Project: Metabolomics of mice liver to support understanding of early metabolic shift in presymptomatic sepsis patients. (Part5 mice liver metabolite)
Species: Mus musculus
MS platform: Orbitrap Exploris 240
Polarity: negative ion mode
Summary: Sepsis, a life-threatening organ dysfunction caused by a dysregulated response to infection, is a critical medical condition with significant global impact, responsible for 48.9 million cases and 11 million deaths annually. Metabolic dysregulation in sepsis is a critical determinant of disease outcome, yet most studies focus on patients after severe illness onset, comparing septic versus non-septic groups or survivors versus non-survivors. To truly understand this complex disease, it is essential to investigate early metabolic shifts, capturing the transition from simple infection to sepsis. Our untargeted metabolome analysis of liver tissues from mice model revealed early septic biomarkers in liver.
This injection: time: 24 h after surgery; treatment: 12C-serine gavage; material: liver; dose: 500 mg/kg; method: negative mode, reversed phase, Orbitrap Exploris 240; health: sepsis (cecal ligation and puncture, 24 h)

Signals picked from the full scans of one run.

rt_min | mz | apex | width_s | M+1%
10.25 | 538.826 | 2.9e4 | 7 | -
10.26 | 233.890 | 4.6e4 | 105 | -
10.26 | 343.894 | 4.0e4 | 8 | -
10.26 | 616.769 | 4.0e4 | 9 | -
10.26 | 553.876 | 3.6e4 | 10 | -
10.26 | 756.741 | 3.3e4 | 16 | -
10.27 | 158.939 | 5.5e4 | 21 | -
10.27 | 174.926 | 5.1e4 | 49 | -
10.27 | 202.929 | 3.6e4 | 5 | -
10.27 | 147.935 | 3.4e4 | 49 | -
10.27 | 132.960 | 2.9e4 | 5 | -
10.28 | 216.870 | 4.0e4 | 39 | -
10.28 | 173.876 | 3.2e4 | 17 | -
10.28 | 206.966 | 3.1e4 | 17 | -
10.29 | 104.929 | 4.8e4 | 112 | -
10.29 | 556.720 | 3.9e4 | 39 | -
10.29 | 384.874 | 3.8e4 | 15 | -
10.30 | 299.259 | 4.1e4 | 6 | -
10.30 | 176.949 | 4.0e4 | 20 | -
10.30 | 342.854 | 3.8e4 | 59 | -
10.31 | 667.704 | 3.3e4 | 15 | -
10.31 | 355.849 | 3.2e4 | 7 | -
10.31 | 444.182 | 2.9e4 | 6 | -
10.31 | 466.796 | 2.8e4 | 6 | -
10.33 | 209.919 | 3.9e4 | 14 | -
10.33 | 372.901 | 3.3e4 | 7 | -
10.34 | 541.824 | 3.4e4 | 24 | -
10.34 | 535.807 | 3.0e4 | 5 | -
10.35 | 346.864 | 4.9e4 | 50 | -
10.35 | 678.796 | 3.5e4 | 12 | -
10.35 | 507.876 | 3.3e4 | 16 | -
10.36 | 468.816 | 3.5e4 | 7 | -
10.36 | 214.880 | 3.3e4 | 6 | -
10.36 | 434.153 | 3.2e4 | 7 | -
10.37 | 266.896 | 4.1e4 | 38 | -
10.37 | 308.864 | 3.8e4 | 11 | -
10.37 | 141.936 | 3.4e4 | 50 | -
10.37 | 347.841 | 3.1e4 | 5 | -
10.37 | 236.920 | 3.1e4 | 18 | -
10.38 | 221.842 | 3.3e4 | 9 | -
10.38 | 324.908 | 3.0e4 | 9 | -
10.39 | 251.938 | 4.0e4 | 57 | -
10.40 | 184.890 | 3.5e4 | 31 | -
10.40 | 611.718 | 3.4e4 | 53 | -
10.40 | 357.922 | 3.2e4 | 26 | -
10.40 | 525.772 | 3.2e4 | 7 | -
10.41 | 102.934 | 8.2e4 | 5 | -
10.41 | 302.874 | 3.9e4 | 14 | -
10.41 | 218.952 | 3.9e4 | 64 | -
10.41 | 766.695 | 3.2e4 | 6 | -
10.41 | 690.750 | 2.9e4 | 11 | -
10.42 | 318.798 | 3.7e4 | 20 | -
10.42 | 455.787 | 2.9e4 | 5 | -
10.42 | 319.890 | 2.9e4 | 17 | -
10.44 | 121.905 | 8.0e4 | 5 | -
10.44 | 358.841 | 4.7e4 | 80 | -
10.44 | 189.940 | 4.5e4 | 13 | -
10.44 | 597.790 | 3.6e4 | 9 | -
10.44 | 498.851 | 3.6e4 | 5 | -
10.44 | 171.947 | 3.6e4 | 23 | -
10.44 | 191.946 | 3.3e4 | 20 | -
10.44 | 203.074 | 3.2e4 | 20 | -
10.44 | 191.936 | 3.0e4 | 6 | -
10.44 | 235.827 | 3.0e4 | 5 | -
10.44 | 285.853 | 3.0e4 | 23 | -
10.44 | 332.885 | 2.9e4 | 3 | -
10.45 | 223.901 | 1.3e5 | 18 | -
10.45 | 191.932 | 5.4e4 | 90 | -
10.45 | 496.790 | 5.2e4 | 121 | -
10.45 | 463.890 | 4.7e4 | 56 | -
10.45 | 488.778 | 4.6e4 | 14 | -
10.45 | 679.705 | 4.2e4 | 11 | -
10.45 | 553.876 | 4.0e4 | 17 | -
10.45 | 437.814 | 3.6e4 | 22 | -
10.45 | 333.865 | 3.5e4 | 18 | -
10.45 | 654.720 | 3.4e4 | 9 | -
10.45 | 790.696 | 3.3e4 | 5 | -
10.45 | 157.863 | 3.2e4 | 11 | -
10.45 | 657.718 | 3.0e4 | 8 | -
10.45 | 142.929 | 3.0e4 | 5 | -
10.46 | 544.819 | 3.4e4 | 26 | -
10.46 | 105.017 | 3.1e4 | 7 | -
10.47 | 156.895 | 3.5e4 | 11 | -
10.47 | 117.000 | 2.8e4 | 5 | -
10.49 | 464.803 | 3.9e4 | 30 | -
10.49 | 594.838 | 3.9e4 | 13 | -
10.49 | 238.858 | 3.2e4 | 6 | -
10.50 | 102.934 | 6.9e4 | 5 | -
10.50 | 223.951 | 3.9e4 | 52 | -
10.50 | 452.923 | 3.9e4 | 33 | -
10.50 | 522.777 | 3.4e4 | 5 | -
10.51 | 257.920 | 3.9e4 | 20 | -
10.51 | 206.979 | 3.0e4 | 5 | -
10.52 | 372.900 | 4.6e4 | 18 | -
10.52 | 624.707 | 3.6e4 | 42 | -
10.52 | 261.881 | 3.2e4 | 4 | -
10.52 | 756.740 | 3.1e4 | 10 | -
10.52 | 483.792 | 3.1e4 | 8 | -
10.52 | 276.896 | 3.1e4 | 23 | -
10.52 | 355.849 | 3.0e4 | 12 | -
10.53 | 321.872 | 4.1e4 | 9 | -
10.53 | 367.877 | 3.1e4 | 8 | -
10.56 | 102.934 | 8.7e4 | 5 | -
10.56 | 162.934 | 4.0e4 | 12 | -
10.56 | 418.846 | 3.3e4 | 22 | -
10.56 | 189.940 | 3.1e4 | 9 | -
10.56 | 314.848 | 2.8e4 | 8 | -
10.57 | 187.889 | 4.7e4 | 95 | -
10.57 | 117.000 | 3.6e4 | 6 | -
10.57 | 131.944 | 3.2e4 | 11 | -
10.58 | 678.797 | 3.8e4 | 4 | -
10.58 | 306.859 | 3.4e4 | 10 | -
10.58 | 214.880 | 3.3e4 | 16 | -
10.58 | 248.922 | 3.2e4 | 5 | -
10.58 | 134.914 | 3.0e4 | 6 | -
10.58 | 306.908 | 2.8e4 | 14 | -
10.59 | 469.285 | 1.6e5 | 5 | 29
10.59 | 624.754 | 4.2e4 | 23 | -
10.59 | 251.915 | 3.3e4 | 16 | -
10.59 | 744.784 | 2.9e4 | 12 | -
10.60 | 260.917 | 4.2e4 | 20 | -
10.60 | 246.908 | 3.1e4 | 16 | -
10.61 | 224.909 | 5.8e4 | 33 | -
10.61 | 690.750 | 3.5e4 | 8 | -
10.61 | 468.816 | 3.4e4 | 8 | -
10.61 | 394.818 | 2.9e4 | 8 | -
10.61 | 495.792 | 2.8e4 | 6 | -
10.62 | 790.695 | 3.7e4 | 8 | -
10.62 | 176.949 | 3.5e4 | 13 | -
10.63 | 426.829 | 4.7e4 | 57 | -
10.63 | 177.952 | 2.9e4 | 20 | -
10.64 | 102.934 | 9.0e4 | 7 | -
10.64 | 426.103 | 4.6e4 | 9 | -
10.64 | 526.810 | 3.0e4 | 14 | -
10.65 | 462.878 | 8.9e4 | 33 | -
10.65 | 436.132 | 5.2e4 | 62 | -
10.65 | 464.164 | 3.7e4 | 20 | -
10.65 | 347.841 | 2.9e4 | 10 | -
10.66 | 518.831 | 4.5e4 | 19 | -
10.66 | 669.749 | 3.6e4 | 19 | -
10.66 | 166.994 | 2.8e4 | 22 | -
10.68 | 290.890 | 3.3e4 | 22 | -
10.68 | 778.711 | 3.0e4 | 4 | -
10.68 | 217.872 | 3.0e4 | 12 | -
10.69 | 260.917 | 5.2e4 | 12 | -
10.69 | 417.849 | 3.9e4 | 28 | -
10.69 | 83.931 | 3.3e4 | 8 | -
10.69 | 466.796 | 2.9e4 | 14 | -
10.69 | 154.974 | 2.9e4 | 11 | -
10.69 | 324.846 | 2.8e4 | 7 | -
10.70 | 223.902 | 1.4e5 | 23 | -
10.70 | 513.311 | 1.1e5 | 5 | 32
10.70 | 250.884 | 4.6e4 | 70 | -
10.70 | 162.934 | 4.0e4 | 11 | -
10.71 | 538.801 | 3.8e4 | 24 | -
10.71 | 582.881 | 3.1e4 | 12 | -
10.71 | 292.883 | 3.0e4 | 8 | -
10.71 | 186.114 | 2.9e4 | 10 | -
10.72 | 410.812 | 4.8e4 | 64 | -
10.72 | 657.717 | 3.0e4 | 16 | -
10.72 | 141.868 | 2.9e4 | 6 | -
10.73 | 619.767 | 5.4e4 | 95 | -
10.73 | 263.866 | 4.4e4 | 40 | -
10.73 | 89.941 | 4.0e4 | 62 | -
10.73 | 256.868 | 3.6e4 | 14 | -
10.73 | 208.977 | 3.2e4 | 10 | -
10.73 | 217.859 | 3.0e4 | 22 | -
10.73 | 204.897 | 2.8e4 | 9 | -
10.74 | 218.868 | 3.6e4 | 27 | -
10.74 | 690.750 | 2.8e4 | 5 | -
10.75 | 602.765 | 2.8e4 | 16 | -
10.76 | 407.879 | 3.8e4 | 33 | -
10.77 | 117.000 | 3.5e4 | 11 | -
10.77 | 367.877 | 3.4e4 | 9 | -
10.77 | 130.984 | 3.3e4 | 18 | -
10.78 | 321.211 | 9.1e4 | 5 | -
10.78 | 238.858 | 3.4e4 | 17 | -
10.78 | 147.939 | 3.3e4 | 49 | -
10.78 | 369.878 | 3.2e4 | 15 | -
10.78 | 119.033 | 2.9e4 | 18 | -
10.78 | 468.816 | 2.8e4 | 10 | -
10.80 | 228.897 | 3.5e4 | 10 | -
10.80 | 321.872 | 3.4e4 | 5 | -
10.80 | 324.908 | 3.3e4 | 16 | -
10.80 | 488.779 | 3.1e4 | 9 | -
10.80 | 123.911 | 3.0e4 | 14 | -
10.80 | 189.940 | 2.8e4 | 10 | -
10.80 | 236.920 | 2.8e4 | 18 | -
10.81 | 527.808 | 3.9e4 | 20 | -
10.81 | 541.824 | 3.6e4 | 34 | -
10.81 | 507.876 | 3.4e4 | 26 | -
10.81 | 195.855 | 3.4e4 | 4 | -
10.81 | 157.863 | 3.2e4 | 5 | -
10.81 | 178.961 | 3.2e4 | 18 | -
10.82 | 678.797 | 3.4e4 | 15 | -
10.82 | 667.704 | 3.3e4 | 5 | -
10.82 | 318.872 | 2.9e4 | 7 | -
10.83 | 557.337 | 6.7e4 | 5 | -
10.83 | 309.857 | 4.4e4 | 118 | -
10.83 | 539.825 | 3.1e4 | 20 | -
